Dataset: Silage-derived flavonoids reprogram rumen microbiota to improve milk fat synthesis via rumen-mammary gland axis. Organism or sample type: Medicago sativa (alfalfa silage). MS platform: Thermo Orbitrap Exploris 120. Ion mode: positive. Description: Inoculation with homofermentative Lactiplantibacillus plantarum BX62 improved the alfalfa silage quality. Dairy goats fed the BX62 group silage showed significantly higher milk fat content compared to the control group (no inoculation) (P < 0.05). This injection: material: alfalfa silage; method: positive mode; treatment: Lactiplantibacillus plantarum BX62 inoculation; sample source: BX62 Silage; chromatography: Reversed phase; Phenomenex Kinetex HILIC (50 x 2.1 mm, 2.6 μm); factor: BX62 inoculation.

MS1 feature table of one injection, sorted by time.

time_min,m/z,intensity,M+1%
5.63,571.472,1.4e6,49
5.64,683.524,6.6e6,48
5.64,347.258,3.7e6,-
5.64,505.388,2.1e6,32
5.64,765.616,2.0e6,76
5.64,691.385,1.9e6,48
5.64,487.378,1.6e6,33
5.65,747.607,5.4e6,71
5.65,729.401,2.5e6,52
5.65,598.540,2.2e6,40
5.65,477.394,1.9e6,28
5.65,404.316,7.3e6,27
5.65,538.519,7.2e6,39
5.65,779.596,2.0e6,65
5.65,761.587,1.9e6,67
5.65,625.483,1.4e6,52
5.66,537.535,3.3e6,23
5.66,557.602,3.0e6,47
5.66,295.226,2.2e6,21
5.66,538.483,1.9e6,-
5.66,575.612,1.5e6,50
5.66,403.378,1.2e6,-
5.67,617.349,8.2e6,48
5.67,604.530,5.6e6,38
5.67,573.488,4.0e6,-
5.67,463.378,3.2e6,31
5.67,404.283,2.8e6,22
5.67,755.521,2.5e6,39
5.67,763.601,2.2e6,75
5.67,561.488,2.2e6,42
5.67,745.592,2.2e6,-
5.67,624.556,1.9e6,38
5.67,465.394,1.9e6,38
5.67,565.566,1.7e6,35
5.67,583.529,1.6e6,33
5.67,519.404,1.6e6,37
5.67,189.091,1.6e6,-
5.67,622.540,1.5e6,34
5.67,565.519,1.2e6,46
5.67,685.539,3.4e6,40
5.67,719.545,2.9e6,47
5.67,447.313,2.0e6,25
5.68,391.357,1.5e6,27
5.69,416.307,1.3e6,-
5.69,605.348,5.0e6,42
5.69,569.295,2.9e6,37
5.69,305.247,2.1e6,21
5.69,689.507,2.0e6,32
5.69,489.394,2.0e6,34
5.69,574.491,1.7e6,-
5.69,486.394,1.3e6,31
5.70,685.481,3.9e6,44
5.70,711.496,2.4e6,-
5.70,603.535,2.2e6,-
5.70,599.502,1.7e6,-
5.70,578.520,1.4e6,-
5.71,715.527,2.2e6,45
5.71,713.512,1.9e6,-
5.72,613.483,7.0e6,47
5.72,603.498,2.8e6,42
5.72,576.507,6.2e6,-
5.72,688.499,4.9e6,-
5.72,577.517,3.3e6,-
5.72,549.488,1.9e6,38
5.72,601.519,1.8e6,-
5.72,461.399,1.8e6,33
5.72,746.598,1.3e6,-
5.73,552.432,7.2e6,55
5.73,562.519,1.5e6,34
5.73,703.550,1.3e6,42
5.74,413.378,5.6e6,32
5.74,589.483,4.6e6,42
5.75,726.428,1.7e6,48
5.76,449.341,3.4e6,31
5.76,605.478,2.2e6,42
5.76,585.488,2.6e6,37
5.76,449.399,1.9e6,36
5.77,88.075,2.4e6,-
5.77,100.075,1.6e6,-
5.78,352.357,2.5e6,24
5.78,398.363,1.5e6,30
5.78,591.499,2.7e6,42
5.78,684.454,1.4e6,-
5.78,650.536,1.4e6,-
5.78,698.470,1.2e6,36
5.79,712.493,1.6e6,-
5.80,527.467,6.0e6,33
5.80,433.368,3.6e6,31
5.80,509.457,2.3e6,36
5.80,415.357,2.0e6,-
5.80,615.498,4.1e6,43
5.80,427.394,1.8e6,30
5.80,597.488,1.8e6,44
5.80,416.364,1.6e6,37
5.80,571.472,1.3e6,-
5.81,391.357,2.2e6,25
5.81,287.055,1.6e6,-
5.82,331.081,2.7e6,-
5.83,705.401,5.1e6,49
5.83,572.525,1.5e6,42
5.83,636.556,1.2e6,43
5.85,732.554,8.0e6,44
5.85,730.538,4.4e6,43
5.85,758.569,2.2e6,-
5.85,760.584,2.1e6,-
5.85,419.352,1.4e6,30
5.85,756.555,1.3e6,48
5.85,596.526,1.3e6,44
5.85,132.102,5.7e6,6
5.85,648.556,1.3e6,-
5.86,144.102,5.0e6,-
5.87,74.096,9.0e6,5
5.87,274.274,4.2e6,15
5.87,118.086,2.4e6,-
5.87,302.305,2.0e6,27
5.87,86.096,1.8e6,-
5.87,632.526,6.7e6,43
5.87,660.556,4.3e6,44
5.87,709.478,2.9e6,46
5.87,704.522,2.4e6,39
5.87,318.300,1.9e6,-
5.87,914.438,1.5e6,49
5.87,616.531,1.5e6,-
5.88,284.295,4.6e6,-
5.89,621.307,7.2e6,40
5.89,607.291,5.5e6,41
5.89,563.551,4.3e6,37
5.89,263.237,3.2e6,21
5.89,265.252,3.1e6,17
5.89,324.289,2.4e6,24
5.89,142.122,1.9e6,-
5.89,561.535,1.5e6,-
5.89,609.271,1.5e6,38
5.89,601.479,1.2e6,-
5.89,300.290,1.6e6,-
5.90,104.992,4.2e6,-
5.90,309.279,1.7e6,-
5.92,637.481,9.0e6,42
5.93,338.267,2.5e6,21
5.93,87.091,1.4e6,-
5.94,653.454,1.8e6,41
5.95,85.076,7.6e6,-
5.95,103.086,2.5e6,-
5.95,76.039,1.2e6,-
5.96,433.005,9.0e6,10
5.96,515.008,5.2e6,14
5.96,597.011,2.3e6,18
